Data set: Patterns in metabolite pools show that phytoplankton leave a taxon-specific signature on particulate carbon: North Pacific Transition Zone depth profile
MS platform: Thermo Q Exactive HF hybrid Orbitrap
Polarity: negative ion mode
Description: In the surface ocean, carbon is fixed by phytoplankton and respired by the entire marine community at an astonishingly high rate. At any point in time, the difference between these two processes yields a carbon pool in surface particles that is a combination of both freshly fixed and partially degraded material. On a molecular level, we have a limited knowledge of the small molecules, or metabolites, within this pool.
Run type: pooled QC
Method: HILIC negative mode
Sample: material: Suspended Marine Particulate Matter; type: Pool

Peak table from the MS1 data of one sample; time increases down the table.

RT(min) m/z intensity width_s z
0.09 171.067 3.9e5 4 -
0.09 157.051 3.8e5 4 -
0.09 114.019 3.4e5 10 -
0.09 72.008 3.4e5 15 -
0.09 100.039 3.1e5 13 -
0.09 137.035 3.0e5 6 -
0.09 165.019 2.7e5 6 -
0.09 96.008 2.7e5 5 -
0.09 110.024 2.6e5 6 -
0.09 74.024 1.9e5 8 -
0.09 88.987 1.9e5 5 -
0.09 103.003 1.4e5 5 -
0.09 185.082 9.7e4 5 -
0.09 167.035 6.8e4 5 -
0.13 162.893 2.5e5 17 -
0.13 115.003 2.1e5 9 -
0.13 87.019 1.4e5 5 -
0.13 122.024 8.8e4 5 -
0.14 328.017 4.4e5 4 -
0.16 112.998 3.7e5 26 -
0.16 130.930 1.1e5 8 -
0.17 194.906 2.3e5 16 -
0.17 169.833 1.3e5 6 -
0.17 160.911 1.3e5 5 -
0.17 311.169 1.3e5 7 -
0.19 227.582 1.9e5 10 -
0.19 226.054 1.9e5 48 -
0.19 60.979 1.8e5 31 -
0.19 102.055 1.2e5 13 -
0.21 129.055 2.0e5 34 -
0.22 61.027 3.4e5 34 -
0.22 227.585 2.4e5 15 -
0.22 143.071 1.1e5 15 -
0.25 215.074 1.0e5 16 -
0.28 61.004 2.4e5 25 -
0.28 158.911 1.5e5 51 -
0.28 171.066 1.4e5 6 -
0.28 281.249 1.2e5 9 -
0.28 115.939 1.0e5 6 -
0.30 61.027 3.1e5 8 -
